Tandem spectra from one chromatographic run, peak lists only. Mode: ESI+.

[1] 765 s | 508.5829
117.0602, int 6 | 172.1152, int 7 | 173.0774, int 8 | 184.8922, int 7 | 194.9654, int 11 | 225.1186, int 10 | 242.8451, int 10 | 243.9380, int 7 | 253.0735, int 7 | 268.8801, int 8 | 274.1862, int 9 | 283.0154, int 9 | 315.2242, int 9 | 337.2526, int 6 | 365.2511, int 9 | 366.2864, int 7 | 372.1218, int 8 | 381.3150, int 10 | 396.8519, int 12 | 399.2501, int 9 | 426.1487, int 7 | 427.1559, int 6 | 450.3737, int 6 | 464.3376, int 7 | 465.3331, int 9 | 466.3468, int 9 | 466.3941, int 6 | 469.2652, int 7 | 479.2420, int 10 | 491.2981, int 9 | 506.0704, int 6 | 506.2943, int 9 | 506.3391, int 10 | 506.4658, int 9 | 506.5484, int 9 | 508.5804, int 100

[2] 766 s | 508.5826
184.8895, int 9 | 195.0571, int 11 | 210.1705, int 11 | 223.1700, int 9 | 226.9483, int 10 | 236.0548, int 11 | 256.3068, int 8 | 270.3048, int 7 | 339.2365, int 9 | 368.3271, int 6 | 378.9094, int 10 | 381.2840, int 12 | 382.3417, int 8 | 397.8913, int 6 | 421.2657, int 13 | 425.2167, int 9 | 438.2376, int 8 | 466.1234, int 5 | 466.3554, int 5 | 466.4887, int 9 | 467.2369, int 11 | 469.3903, int 7 | 471.1080, int 11 | 473.0928, int 7 | 483.2631, int 7 | 485.0673, int 7 | 491.3202, int 6 | 506.4669, int 17 | 506.5396, int 8 | 508.5787, int 100

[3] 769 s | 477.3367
135.0032, int 10 | 147.0757, int 11 | 163.1009, int 9 | 173.0723, int 10 | 187.1425, int 6 | 220.1214, int 8 | 222.0775, int 7 | 226.9470, int 10 | 228.2681, int 9 | 270.8681, int 10 | 270.9723, int 9 | 296.9057, int 8 | 314.8006, int 6 | 340.2051, int 6 | 340.9617, int 10 | 341.0168, int 9 | 341.2378, int 7 | 343.8932, int 7 | 346.1630, int 7 | 352.8788, int 6 | 389.9326, int 6 | 407.0264, int 8 | 409.3263, int 7 | 415.3517, int 7 | 419.2872, int 8 | 420.2332, int 8 | 428.7701, int 7 | 436.3364, int 15 | 439.1720, int 6 | 458.3024, int 7 | 473.9983, int 6 | 475.1083, int 8 | 475.3215, int 27 | 475.3751, int 7 | 475.4105, int 7 | 477.3342, int 100

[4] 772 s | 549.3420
179.0692, int 17 | 185.8921, int 13 | 199.0981, int 10 | 202.0169, int 16 | 225.0769, int 16 | 226.0723, int 13 | 234.1507, int 11 | 269.1935, int 14 | 270.9761, int 13 | 310.2162, int 15 | 320.8996, int 24 | 329.9501, int 12 | 344.8643, int 15 | 349.8382, int 15 | 363.1396, int 17 | 364.8900, int 14 | 378.3280, int 14 | 412.8487, int 10 | 433.2694, int 20 | 437.2072, int 13 | 467.2198, int 11 | 477.1663, int 18 | 479.3380, int 10 | 481.2124, int 14 | 482.9264, int 13 | 505.4127, int 15 | 508.3206, int 13 | 510.9848, int 9 | 546.4123, int 10 | 546.4902, int 17 | 547.3459, int 13 | 547.4337, int 19 | 547.4926, int 10 | 549.3362, int 100

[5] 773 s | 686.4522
90.9765, int 4 | 135.0031, int 4 | 158.9691, int 5 | 162.9077, int 5 | 192.9310, int 4 | 217.1093, int 4 | 218.9211, int 3 | 243.1492, int 5 | 312.3335, int 3 | 329.2311, int 4 | 337.1723, int 4 | 372.2179, int 4 | 406.2475, int 4 | 427.2464, int 4 | 449.3058, int 4 | 450.8342, int 4 | 482.1962, int 5 | 488.8838, int 4 | 500.4318, int 4 | 540.7977, int 5 | 547.8460, int 4 | 548.3865, int 4 | 552.9633, int 4 | 557.8975, int 4 | 619.5381, int 8 | 620.5245, int 6 | 641.3568, int 4 | 660.9385, int 3 | 673.6366, int 3 | 676.4724, int 4 | 682.5111, int 3 | 682.6803, int 3 | 683.4241, int 4 | 683.4709, int 4 | 684.4130, int 3 | 686.4473, int 100

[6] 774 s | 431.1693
116.0533, int 10 | 172.1156, int 34 | 226.9520, int 8 | 227.0776, int 88 | 228.0789, int 15 | 229.0745, int 6 | 245.0865, int 9 | 431.1646, int 100

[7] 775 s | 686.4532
150.1300, int 10 | 156.0842, int 8 | 172.1153, int 10 | 185.0655, int 8 | 275.1551, int 8 | 300.1170, int 10 | 331.7275, int 9 | 353.3086, int 8 | 359.1118, int 7 | 382.3502, int 10 | 431.1671, int 8 | 464.1577, int 9 | 467.0950, int 9 | 493.1306, int 8 | 501.1711, int 13 | 549.3482, int 9 | 549.5150, int 9 | 564.1434, int 7 | 591.5444, int 7 | 617.4619, int 7 | 617.5009, int 9 | 619.5308, int 13 | 620.5338, int 10 | 621.5187, int 7 | 644.9100, int 7 | 671.4071, int 10 | 673.5438, int 10 | 683.4308, int 9 | 683.5647, int 8 | 684.4703, int 7 | 684.5589, int 10 | 686.4509, int 100

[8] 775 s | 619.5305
116.0523, int 6 | 118.0473, int 6 | 172.1162, int 27 | 173.0775, int 8 | 173.1213, int 11 | 174.1095, int 10 | 204.0859, int 10 | 236.0629, int 9 | 237.0527, int 6 | 238.0527, int 7 | 254.9195, int 6 | 267.9444, int 10 | 274.9324, int 9 | 291.9430, int 9 | 292.9294, int 7 | 323.2523, int 14 | 329.9586, int 11 | 331.9464, int 8 | 351.9564, int 8 | 353.9464, int 13 | 372.9401, int 7 | 391.9657, int 7 | 393.9717, int 8 | 395.9625, int 10 | 413.9688, int 13 | 455.9917, int 16 | 457.9724, int 12 | 475.9924, int 15 | 477.9883, int 15 | 494.0069, int 6 | 540.0049, int 29 | 549.3389, int 10 | 558.0206, int 22 | 616.5729, int 6 | 617.5105, int 24 | 619.5237, int 100

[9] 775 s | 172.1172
101.0922, int 100 | 116.0515, int 86 | 118.0496, int 83 | 137.9666, int 91 | 144.0755, int 74

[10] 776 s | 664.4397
107.9709, int 9 | 158.9601, int 7 | 170.0761, int 8 | 200.9510, int 12 | 217.1102, int 7 | 226.9570, int 7 | 239.9657, int 7 | 293.0290, int 6 | 311.2893, int 7 | 322.8775, int 7 | 331.1185, int 7 | 359.2021, int 7 | 360.2627, int 8 | 376.0981, int 8 | 394.9037, int 6 | 401.1134, int 7 | 462.1308, int 14 | 464.1121, int 29 | 464.8957, int 6 | 489.2935, int 7 | 495.2546, int 6 | 498.9064, int 9 | 523.3954, int 6 | 530.8891, int 7 | 535.0978, int 9 | 551.3227, int 8 | 558.8436, int 6 | 575.2405, int 7 | 581.3137, int 7 | 604.5399, int 8 | 661.4541, int 9 | 661.4909, int 11 | 661.9586, int 7 | 662.4574, int 7 | 662.4912, int 8 | 664.4464, int 100

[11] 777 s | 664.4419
129.9855, int 15 | 184.0724, int 13 | 190.9313, int 12 | 200.9549, int 11 | 258.9063, int 10 | 265.9539, int 11 | 275.2347, int 11 | 283.2661, int 11 | 310.3071, int 11 | 317.9542, int 11 | 352.2095, int 15 | 401.3766, int 12 | 430.9199, int 13 | 439.3055, int 10 | 461.8969, int 11 | 462.1334, int 10 | 463.9223, int 12 | 464.1145, int 46 | 466.5580, int 12 | 479.3691, int 11 | 495.2704, int 26 | 496.3071, int 12 | 498.2800, int 10 | 506.3489, int 11 | 518.4174, int 10 | 531.9766, int 10 | 551.3369, int 12 | 553.3013, int 11 | 596.4396, int 12 | 601.3197, int 11 | 629.3890, int 17 | 661.4615, int 16 | 661.4783, int 12 | 661.6056, int 12 | 662.3571, int 12 | 664.4410, int 100

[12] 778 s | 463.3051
139.0403, int 5 | 157.1028, int 4 | 184.8855, int 3 | 200.9520, int 5 | 204.0900, int 4 | 207.0089, int 3 | 216.9176, int 3 | 225.1217, int 6 | 242.2718, int 5 | 270.9761, int 4 | 271.9796, int 5 | 272.9749, int 5 | 290.1409, int 5 | 295.1182, int 5 | 309.1096, int 4 | 346.8964, int 5 | 350.2181, int 5 | 351.1716, int 4 | 352.8113, int 6 | 359.1986, int 5 | 369.3592, int 6 | 393.2090, int 4 | 397.0266, int 5 | 420.3228, int 3 | 423.3245, int 6 | 423.3803, int 6 | 424.3227, int 5 | 425.2784, int 3 | 441.3361, int 4 | 447.3260, int 5 | 456.8846, int 4 | 460.3173, int 7 | 460.3923, int 4 | 461.3394, int 11 | 461.4345, int 5 | 463.3035, int 100

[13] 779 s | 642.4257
123.1228, int 12 | 150.1300, int 14 | 172.1127, int 14 | 173.0788, int 14 | 226.9555, int 45 | 268.0911, int 11 | 273.1591, int 17 | 284.2624, int 11 | 301.8227, int 14 | 305.1997, int 13 | 336.9203, int 11 | 358.2035, int 11 | 380.9404, int 11 | 387.8995, int 14 | 399.3458, int 18 | 407.4319, int 12 | 437.8625, int 11 | 470.8188, int 10 | 471.1081, int 15 | 472.1065, int 18 | 572.3746, int 11 | 574.8867, int 10 | 575.3448, int 11 | 585.4131, int 12 | 601.0112, int 12 | 606.5567, int 14 | 626.4255, int 12 | 639.4116, int 15 | 639.4785, int 11 | 639.9315, int 11 | 640.3943, int 15 | 640.4812, int 13 | 640.5768, int 13 | 640.8582, int 14 | 640.9019, int 19 | 642.4222, int 100

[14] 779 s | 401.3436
95.0900, int 10 | 109.0998, int 9 | 115.9646, int 8 | 120.0833, int 11 | 133.0999, int 10 | 135.1226, int 12 | 145.0960, int 11 | 157.1028, int 12 | 163.1466, int 9 | 173.0958, int 9 | 177.0113, int 12 | 179.1039, int 9 | 191.1467, int 7 | 193.1219, int 8 | 196.1260, int 11 | 198.2191, int 8 | 201.1523, int 5 | 207.2065, int 13 | 215.9367, int 9 | 225.1635, int 8 | 237.1692, int 8 | 247.1753, int 8 | 247.2410, int 7 | 260.0739, int 6 | 337.1212, int 7 | 358.9950, int 8 | 370.9789, int 10 | 371.9531, int 4 | 379.0025, int 11 | 381.3618, int 8 | 383.2608, int 11 | 383.3309, int 7 | 389.7086, int 7 | 389.8225, int 5 | 401.3465, int 100

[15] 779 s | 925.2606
116.0525, int 46 | 119.0887, int 11 | 128.1439, int 12 | 129.1506, int 12 | 135.0101, int 11 | 172.1144, int 100 | 173.1179, int 13 | 174.1159, int 23 | 186.9982, int 11 | 233.9437, int 12 | 261.1288, int 14 | 292.1206, int 14 | 306.9894, int 12 | 308.9592, int 11 | 327.9938, int 13 | 330.0066, int 22 | 332.0142, int 35 | 397.2685, int 11 | 406.8536, int 12 | 465.1960, int 11 | 473.1001, int 16 | 515.0795, int 61 | 516.0728, int 25 | 517.0815, int 85 | 517.5833, int 11 | 518.0819, int 30 | 519.0767, int 21 | 519.2826, int 11 | 522.5970, int 17 | 616.1670, int 11 | 620.5269, int 12 | 649.8625, int 12 | 724.0941, int 11 | 923.0676, int 11 | 923.2595, int 17 | 923.7364, int 15

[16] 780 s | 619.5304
141.0042, int 6 | 173.0826, int 6 | 190.9761, int 7 | 204.9722, int 8 | 205.1603, int 6 | 246.9186, int 13 | 247.9298, int 9 | 267.9438, int 7 | 269.9376, int 7 | 274.9326, int 6 | 290.9326, int 10 | 323.2546, int 10 | 331.9510, int 14 | 349.9574, int 7 | 353.9532, int 9 | 369.9635, int 7 | 371.9877, int 7 | 373.9615, int 7 | 393.9713, int 9 | 413.9863, int 18 | 415.9709, int 7 | 455.9817, int 10 | 475.9945, int 26 | 477.9882, int 28 | 518.0041, int 7 | 520.0081, int 6 | 540.0085, int 42 | 541.0057, int 10 | 558.0140, int 28 | 594.0347, int 6 | 616.4420, int 16 | 616.5933, int 11 | 617.3577, int 6 | 617.4361, int 10 | 617.5118, int 11 | 619.5240, int 100

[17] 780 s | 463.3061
134.9985, int 13 | 195.0598, int 12 | 214.2495, int 8 | 226.9528, int 6 | 243.9380, int 6 | 249.0843, int 10 | 280.2632, int 9 | 281.8982, int 7 | 291.0568, int 15 | 292.9238, int 11 | 308.8856, int 7 | 309.2564, int 8 | 330.8942, int 9 | 391.2263, int 12 | 394.2118, int 9 | 394.8997, int 11 | 405.2973, int 11 | 406.2073, int 7 | 407.2549, int 16 | 419.2868, int 10 | 421.3268, int 6 | 423.3145, int 10 | 424.3358, int 7 | 433.3935, int 10 | 443.5156, int 7 | 460.1700, int 6 | 460.2383, int 8 | 460.3450, int 6 | 460.3877, int 7 | 461.3364, int 37 | 461.3859, int 24 | 463.3020, int 100

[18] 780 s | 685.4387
150.1202, int 6 | 151.0360, int 6 | 151.1338, int 6 | 173.1141, int 5 | 184.0785, int 6 | 184.8895, int 6 | 190.9211, int 5 | 216.9262, int 6 | 217.1168, int 6 | 226.9461, int 8 | 230.9336, int 6 | 249.0717, int 6 | 254.8908, int 7 | 296.2508, int 8 | 305.1995, int 7 | 307.8651, int 6 | 323.2567, int 6 | 342.0537, int 6 | 344.9381, int 6 | 399.2381, int 6 | 461.3704, int 6 | 488.8792, int 6 | 511.0611, int 6 | 521.3387, int 5 | 542.9193, int 7 | 547.8785, int 5 | 568.8421, int 7 | 598.9049, int 7 | 619.5268, int 12 | 624.9864, int 5 | 645.4405, int 5 | 650.9076, int 6 | 669.8710, int 5 | 683.3615, int 5 | 683.4968, int 5 | 685.4341, int 100

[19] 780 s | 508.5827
116.0548, int 7 | 161.9666, int 7 | 172.1144, int 11 | 172.9894, int 7 | 185.8894, int 6 | 233.9222, int 6 | 242.2841, int 7 | 254.2906, int 7 | 256.3067, int 5 | 265.9576, int 5 | 270.3080, int 5 | 311.9255, int 6 | 312.3651, int 6 | 318.0182, int 5 | 336.0986, int 5 | 377.0753, int 11 | 381.4277, int 6 | 385.2423, int 5 | 391.1869, int 6 | 407.1946, int 5 | 439.8558, int 5 | 464.3504, int 5 | 465.2085, int 5 | 465.3539, int 6 | 469.1617, int 5 | 471.1032, int 10 | 477.3313, int 6 | 492.5781, int 6 | 503.9951, int 5 | 505.3390, int 9 | 506.2318, int 32 | 506.3486, int 10 | 506.3901, int 6 | 506.4659, int 20 | 506.5565, int 10 | 508.5775, int 100

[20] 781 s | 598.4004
123.1139, int 4 | 140.1100, int 4 | 143.1130, int 6 | 149.1315, int 7 | 150.1275, int 4 | 163.1465, int 7 | 171.1479, int 5 | 173.0774, int 7 | 200.9546, int 11 | 207.0145, int 4 | 213.1876, int 4 | 217.1051, int 5 | 236.0547, int 5 | 247.2481, int 13 | 254.2811, int 5 | 257.1422, int 4 | 265.2472, int 8 | 270.9727, int 4 | 283.2630, int 11 | 297.2798, int 13 | 297.3239, int 5 | 298.2858, int 8 | 315.3019, int 4 | 325.0734, int 5 | 344.2768, int 5 | 346.7850, int 4 | 391.9076, int 5 | 428.3412, int 4 | 447.3041, int 4 | 510.3775, int 4 | 511.3833, int 7 | 595.4299, int 10 | 596.3237, int 5 | 596.4258, int 6 | 596.5092, int 8 | 598.3987, int 100

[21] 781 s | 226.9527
111.1129, int 100 | 118.9692, int 43 | 137.0969, int 42 | 145.9289, int 52 | 145.9506, int 73 | 158.9651, int 75 | 166.0650, int 31 | 171.0881, int 55 | 182.0858, int 38 | 186.9491, int 25 | 195.0904, int 46 | 225.1335, int 71

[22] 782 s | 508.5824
116.0622, int 8 | 117.0580, int 8 | 145.0983, int 8 | 172.1138, int 12 | 173.1165, int 12 | 175.1125, int 8 | 226.1829, int 8 | 233.1984, int 7 | 243.9442, int 7 | 269.1837, int 8 | 275.1624, int 8 | 280.2733, int 7 | 284.3259, int 7 | 296.3296, int 7 | 300.0307, int 8 | 312.3088, int 6 | 349.3358, int 6 | 394.4450, int 8 | 415.2419, int 8 | 421.2125, int 8 | 452.2212, int 8 | 465.3455, int 7 | 465.9858, int 7 | 467.3676, int 7 | 471.1093, int 10 | 481.2701, int 7 | 493.3337, int 7 | 504.5314, int 7 | 505.3225, int 8 | 505.4841, int 7 | 506.0857, int 7 | 506.2274, int 9 | 506.3396, int 7 | 506.4756, int 6 | 506.5687, int 15 | 508.5785, int 100

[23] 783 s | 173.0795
124.9535, int 3 | 133.0883, int 5 | 145.0719, int 5 | 160.1002, int 8 | 173.0793, int 100

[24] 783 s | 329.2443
177.1700, int 11 | 182.0616, int 10 | 188.1592, int 9 | 202.1611, int 10 | 217.1930, int 8 | 271.2413, int 8 | 283.1660, int 7 | 285.2764, int 6 | 286.2819, int 7 | 286.3116, int 16 | 287.2820, int 7 | 289.2478, int 7 | 289.2693, int 12 | 304.2997, int 7 | 304.8658, int 9 | 325.8525, int 7 | 327.2198, int 7 | 327.3559, int 6 | 329.2432, int 100

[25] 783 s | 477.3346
116.0546, int 8 | 122.0364, int 7 | 150.1275, int 6 | 167.9966, int 7 | 169.1982, int 5 | 172.1139, int 8 | 173.0810, int 9 | 173.1114, int 7 | 196.1174, int 5 | 217.1020, int 5 | 269.1607, int 6 | 274.1277, int 6 | 296.2781, int 6 | 317.3229, int 5 | 325.1846, int 6 | 415.1647, int 6 | 417.2882, int 5 | 433.2567, int 5 | 434.3137, int 5 | 435.3344, int 6 | 436.3691, int 6 | 438.9505, int 5 | 439.2924, int 5 | 449.3351, int 5 | 459.3292, int 5 | 461.3318, int 5 | 462.3412, int 5 | 474.2577, int 5 | 474.3653, int 5 | 474.3976, int 5 | 475.1100, int 10 | 475.3245, int 21 | 475.3977, int 9 | 475.8019, int 7 | 477.3303, int 100

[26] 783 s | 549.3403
108.0877, int 13 | 136.9711, int 11 | 150.1250, int 24 | 165.0509, int 11 | 172.1116, int 9 | 177.1171, int 10 | 183.0661, int 12 | 196.1102, int 22 | 204.0857, int 9 | 205.0918, int 9 | 209.1216, int 10 | 210.1964, int 9 | 231.2059, int 9 | 258.1867, int 12 | 259.2431, int 11 | 262.1415, int 9 | 271.2479, int 13 | 289.2533, int 18 | 295.1829, int 10 | 298.3474, int 9 | 309.2144, int 13 | 311.2299, int 11 | 312.2349, int 9 | 313.2168, int 10 | 330.2682, int 10 | 437.2176, int 11 | 465.2179, int 12 | 481.3354, int 10 | 489.3149, int 11 | 507.3463, int 10 | 546.3751, int 28 | 546.4952, int 19 | 547.2896, int 13 | 547.3550, int 11 | 547.4115, int 13 | 549.3372, int 100

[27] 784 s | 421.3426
107.8850, int 1 | 115.0860, int 10 | 116.9912, int 2 | 126.9705, int 1 | 129.9842, int 2 | 137.0675, int 5 | 137.1342, int 1 | 155.0366, int 2 | 173.0124, int 1 | 174.9900, int 1 | 175.1388, int 1 | 176.9873, int 2 | 177.1647, int 1 | 189.0037, int 1 | 195.0709, int 1 | 203.0222, int 1 | 205.1090, int 2 | 211.1034, int 1 | 217.1637, int 1 | 221.0611, int 1 | 228.0544, int 1 | 240.1636, int 2 | 341.1924, int 2 | 354.8588, int 2 | 359.2070, int 1 | 361.9912, int 1 | 378.2704, int 1 | 391.1612, int 1 | 398.0818, int 1 | 400.2326, int 1 | 401.2408, int 1 | 405.3414, int 1 | 410.1114, int 1 | 413.4027, int 1 | 419.1808, int 1 | 421.3393, int 100

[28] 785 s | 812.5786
150.1277, int 100 | 151.1303, int 13 | 184.0733, int 14

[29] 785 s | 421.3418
107.0885, int 4 | 115.0857, int 15 | 116.0862, int 4 | 135.0077, int 3 | 137.0697, int 4 | 151.0042, int 3 | 156.9748, int 3 | 158.9620, int 6 | 170.9954, int 4 | 171.1141, int 4 | 172.1139, int 4 | 177.1065, int 4 | 178.0054, int 3 | 182.1153, int 3 | 184.8894, int 3 | 212.0326, int 4 | 218.9093, int 4 | 219.2126, int 4 | 226.9527, int 4 | 244.0499, int 3 | 246.8373, int 4 | 251.0701, int 3 | 255.1991, int 4 | 264.2693, int 4 | 287.1382, int 3 | 309.0429, int 3 | 341.1943, int 7 | 351.0526, int 4 | 354.9375, int 3 | 359.2172, int 3 | 360.3263, int 7 | 399.8069, int 3 | 402.3737, int 3 | 419.2949, int 4 | 419.3221, int 6 | 421.3384, int 100

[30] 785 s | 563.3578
121.0644, int 10 | 151.0764, int 13 | 152.0772, int 6 | 177.0932, int 5 | 179.0686, int 24 | 181.1176, int 5 | 182.1077, int 7 | 186.1445, int 5 | 196.0868, int 5 | 197.0799, int 21 | 198.0853, int 7 | 206.9973, int 5 | 208.1385, int 6 | 225.1664, int 5 | 258.1228, int 5 | 272.8564, int 5 | 278.1383, int 5 | 280.0782, int 5 | 285.2596, int 5 | 301.1383, int 5 | 328.2278, int 5 | 348.1835, int 5 | 365.9055, int 5 | 391.2142, int 8 | 392.3410, int 5 | 430.9104, int 6 | 453.2247, int 6 | 518.3665, int 5 | 530.5581, int 5 | 532.3563, int 8 | 532.8537, int 8 | 560.3881, int 34 | 560.5011, int 6 | 561.3904, int 38 | 561.5342, int 7 | 563.3543, int 100

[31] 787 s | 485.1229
116.0528, int 18 | 142.1574, int 11 | 150.0835, int 11 | 150.1205, int 13 | 158.9665, int 12 | 172.1134, int 24 | 187.1341, int 11 | 195.1015, int 10 | 197.1332, int 15 | 233.9100, int 10 | 250.1595, int 10 | 262.9444, int 17 | 280.9165, int 11 | 285.9052, int 11 | 300.0444, int 11 | 310.3141, int 17 | 313.0160, int 10 | 347.8827, int 11 | 410.1763, int 10 | 415.2457, int 15 | 424.3058, int 11 | 437.3882, int 10 | 439.2757, int 14 | 445.3573, int 10 | 463.2701, int 13 | 464.3260, int 12 | 482.3717, int 24 | 482.4790, int 21 | 482.5435, int 13 | 482.5733, int 16 | 483.3144, int 13 | 483.3619, int 35 | 483.4648, int 10 | 483.4749, int 14 | 483.5493, int 10 | 485.1200, int 100

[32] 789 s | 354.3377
88.0766, int 3 | 96.0276, int 4 | 99.0624, int 4 | 129.0713, int 5 | 150.1275, int 5 | 150.9283, int 4 | 158.9640, int 5 | 170.1522, int 5 | 184.0764, int 4 | 209.1302, int 5 | 254.2937, int 4 | 267.2443, int 2 | 283.1726, int 6 | 284.3024, int 7 | 312.7907, int 2 | 313.2445, int 3 | 313.2872, int 7 | 331.3005, int 4 | 331.8832, int 2 | 332.3051, int 5 | 335.1943, int 2 | 339.3426, int 5 | 346.2070, int 5 | 352.0451, int 3 | 352.3042, int 6 | 352.3595, int 6 | 352.4074, int 4 | 354.3373, int 100

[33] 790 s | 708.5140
150.1274, int 7 | 173.0771, int 21 | 184.0747, int 22 | 252.0612, int 7 | 265.9622, int 6 | 363.1772, int 9 | 366.1872, int 6 | 383.1410, int 11 | 419.2256, int 7 | 439.2020, int 40 | 440.2032, int 12 | 443.1760, int 7 | 487.1688, int 7 | 494.5145, int 6 | 495.2642, int 81 | 496.2648, int 30 | 497.2740, int 11 | 498.2673, int 7 | 498.3519, int 8 | 551.3290, int 59 | 552.3334, int 27 | 558.3704, int 7 | 560.3897, int 9 | 561.3964, int 9 | 597.3764, int 7 | 607.3895, int 22 | 608.4002, int 8 | 663.4507, int 100 | 664.4527, int 44 | 687.0287, int 6 | 702.7989, int 6 | 704.5766, int 10 | 705.4302, int 6 | 705.5892, int 9 | 706.5750, int 6 | 708.5106, int 84

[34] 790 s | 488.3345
150.1274, int 58 | 158.9653, int 60 | 167.9888, int 53 | 172.1256, int 57 | 203.9107, int 49 | 216.9292, int 53 | 226.9478, int 56 | 240.1204, int 63 | 279.0850, int 54 | 283.9870, int 55 | 351.2949, int 54 | 352.9044, int 47 | 353.9109, int 52 | 416.9833, int 47 | 418.9404, int 74 | 420.3510, int 46 | 421.8947, int 51 | 431.1300, int 57 | 446.2775, int 64 | 447.3499, int 44 | 448.3653, int 47 | 449.2887, int 44 | 465.3629, int 45 | 473.2873, int 43 | 485.2599, int 60 | 485.3083, int 45 | 485.3470, int 99 | 485.7993, int 45 | 486.2249, int 43 | 486.3844, int 100 | 486.4176, int 89

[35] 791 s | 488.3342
109.1018, int 9 | 148.0014, int 11 | 167.9940, int 15 | 216.9216, int 9 | 226.9519, int 20 | 236.9300, int 8 | 261.1464, int 7 | 265.9705, int 9 | 271.2446, int 9 | 282.0451, int 10 | 322.3091, int 9 | 338.3462, int 8 | 354.8962, int 9 | 393.2876, int 10 | 420.2612, int 9 | 421.2287, int 8 | 421.3431, int 11 | 421.8967, int 8 | 428.3535, int 8 | 430.9234, int 11 | 431.3510, int 9 | 445.3383, int 8 | 446.1809, int 12 | 447.3293, int 14 | 447.3798, int 7 | 448.2516, int 8 | 449.2845, int 10 | 449.3393, int 7 | 449.3899, int 9 | 477.3398, int 8 | 485.3651, int 8 | 486.3981, int 16 | 486.4948, int 15 | 488.3284, int 100

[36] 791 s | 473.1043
116.0544, int 17 | 117.0623, int 7 | 118.0549, int 10 | 125.0603, int 8 | 128.1403, int 8 | 129.9864, int 8 | 134.9984, int 7 | 135.0447, int 7 | 136.0085, int 11 | 144.0700, int 8 | 153.0556, int 9 | 171.0646, int 19 | 172.1153, int 57 | 173.1185, int 17 | 200.9509, int 43 | 211.1988, int 7 | 252.1845, int 7 | 268.8604, int 9 | 269.7520, int 7 | 270.9785, int 9 | 288.0326, int 7 | 296.0041, int 8 | 310.3107, int 9 | 336.9292, int 11 | 338.9724, int 7 | 350.3109, int 8 | 405.2972, int 7 | 419.3397, int 7 | 427.3934, int 7 | 433.3064, int 8 | 455.3540, int 9 | 470.3707, int 9 | 471.1048, int 100 | 471.2719, int 7 | 471.3315, int 12 | 473.1019, int 78

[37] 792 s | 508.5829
118.9692, int 7 | 135.1141, int 7 | 181.1551, int 5 | 193.0968, int 7 | 219.2126, int 7 | 244.8402, int 7 | 254.2843, int 5 | 270.3113, int 5 | 271.3233, int 7 | 284.3276, int 5 | 300.1617, int 5 | 303.9873, int 6 | 324.3633, int 5 | 327.3415, int 6 | 351.2950, int 5 | 354.8888, int 6 | 375.3304, int 5 | 381.2993, int 6 | 424.2690, int 5 | 442.8745, int 7 | 465.3630, int 5 | 468.1535, int 7 | 468.3774, int 5 | 470.3435, int 6 | 480.0482, int 5 | 486.3522, int 5 | 487.3358, int 5 | 493.5325, int 6 | 505.4168, int 6 | 506.3300, int 7 | 506.3852, int 8 | 506.4698, int 9 | 506.5110, int 10 | 506.5808, int 6 | 507.0692, int 6 | 508.5781, int 100

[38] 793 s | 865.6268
129.9910, int 6 | 135.0123, int 5 | 139.1387, int 6 | 146.9766, int 5 | 150.1201, int 5 | 184.0731, int 5 | 187.0525, int 6 | 199.1362, int 8 | 202.1667, int 5 | 204.1757, int 6 | 216.9203, int 6 | 217.1064, int 5 | 254.9035, int 6 | 263.2350, int 5 | 266.9711, int 6 | 308.8890, int 5 | 345.8849, int 6 | 393.3135, int 6 | 427.8470, int 9 | 464.2346, int 7 | 465.1999, int 6 | 471.1251, int 5 | 472.1840, int 5 | 473.3307, int 6 | 474.3528, int 12 | 494.5694, int 8 | 497.3732, int 6 | 599.4998, int 5 | 644.2225, int 5 | 644.8793, int 6 | 646.7455, int 5 | 728.6151, int 6 | 862.4985, int 6 | 862.6681, int 6 | 863.5593, int 6 | 865.6183, int 100

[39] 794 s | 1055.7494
391.2827, int 3 | 393.2958, int 70 | 394.3008, int 22 | 685.4335, int 100 | 686.4373, int 50 | 687.4386, int 19 | 1055.7391, int 14

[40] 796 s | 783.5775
122.0967, int 10 | 123.1028, int 6 | 135.0979, int 4 | 146.9790, int 4 | 150.1266, int 12 | 171.0060, int 3 | 173.0773, int 4 | 184.0749, int 15 | 189.0171, int 6 | 218.9122, int 3 | 220.0768, int 3 | 226.9522, int 14 | 243.9348, int 3 | 267.2801, int 4 | 301.1391, int 14 | 302.1454, int 7 | 310.9420, int 3 | 362.9269, int 4 | 391.2823, int 73 | 392.2871, int 16 | 393.2973, int 20 | 394.2994, int 9 | 395.3056, int 5 | 413.2643, int 100 | 414.2708, int 24 | 415.2722, int 10 | 515.8915, int 4 | 647.4008, int 4 | 653.5910, int 4 | 663.4597, int 4 | 718.8547, int 4 | 725.5337, int 4 | 779.5751, int 4 | 780.5807, int 4 | 781.5394, int 5 | 781.7386, int 4

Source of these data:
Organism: Streptococcus pneumoniae
MS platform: maXis
Run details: material: biofilm extract
Project: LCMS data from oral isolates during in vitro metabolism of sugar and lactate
